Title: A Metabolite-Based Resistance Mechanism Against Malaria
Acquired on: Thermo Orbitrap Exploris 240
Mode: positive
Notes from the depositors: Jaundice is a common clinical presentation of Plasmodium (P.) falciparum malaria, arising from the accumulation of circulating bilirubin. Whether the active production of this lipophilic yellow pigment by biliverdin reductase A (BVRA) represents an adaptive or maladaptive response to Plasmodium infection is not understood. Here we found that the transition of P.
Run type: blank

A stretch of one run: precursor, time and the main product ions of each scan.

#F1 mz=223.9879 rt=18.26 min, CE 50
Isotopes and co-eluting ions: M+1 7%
114.8518=94
94.8024=92
79.4432=100
54.9165=97

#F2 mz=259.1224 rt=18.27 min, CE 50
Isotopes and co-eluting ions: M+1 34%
167.0737=100
84.9947=50

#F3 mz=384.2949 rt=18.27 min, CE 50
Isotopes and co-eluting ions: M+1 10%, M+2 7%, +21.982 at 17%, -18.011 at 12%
340.8035=80
220.9506=77
131.4680=74
91.6408=84
63.1370=90
60.5273=78
56.7367=100
52.9611=79

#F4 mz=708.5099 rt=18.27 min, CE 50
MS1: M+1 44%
607.3911=27
580.4500=8
551.3265=66
495.2635=100
439.2028=56
383.1422=63
327.0773=79
305.8947=8
251.0463=11

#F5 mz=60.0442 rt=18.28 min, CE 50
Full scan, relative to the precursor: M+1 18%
60.0443=100
43.0178=35

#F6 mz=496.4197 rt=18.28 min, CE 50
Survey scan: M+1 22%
436.1485=83
389.7149=84
363.8739=80
306.3552=84
298.8306=79
294.9836=75
270.1003=97
213.0732=80
182.1360=89
165.9901=79
156.0676=76
139.1450=78
133.8847=88
111.1254=85
70.9404=100
67.8815=89
65.9174=81
61.0200=85

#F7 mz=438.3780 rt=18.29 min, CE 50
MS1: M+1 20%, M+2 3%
260.8151=87
95.1157=100
89.0597=98
56.9624=87

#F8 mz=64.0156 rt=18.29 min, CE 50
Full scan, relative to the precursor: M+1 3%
41.6993=100
41.2394=73
41.1742=92

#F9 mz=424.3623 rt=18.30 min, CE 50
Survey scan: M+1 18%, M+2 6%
291.5578=92
74.4637=100
57.1286=96

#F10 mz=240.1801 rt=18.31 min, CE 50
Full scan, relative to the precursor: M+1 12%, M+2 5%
212.1776=87
94.8475=100
65.6329=98
62.8112=80
61.8901=89

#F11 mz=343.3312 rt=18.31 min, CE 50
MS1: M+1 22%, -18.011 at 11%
195.2891=95
109.5111=100
87.5655=88
75.3921=84
65.3044=90
54.2399=78

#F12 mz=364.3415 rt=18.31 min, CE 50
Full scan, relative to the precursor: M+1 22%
254.7030=80
180.2889=83
171.9865=83
166.2017=100
115.3973=75
102.6389=87
57.6477=80
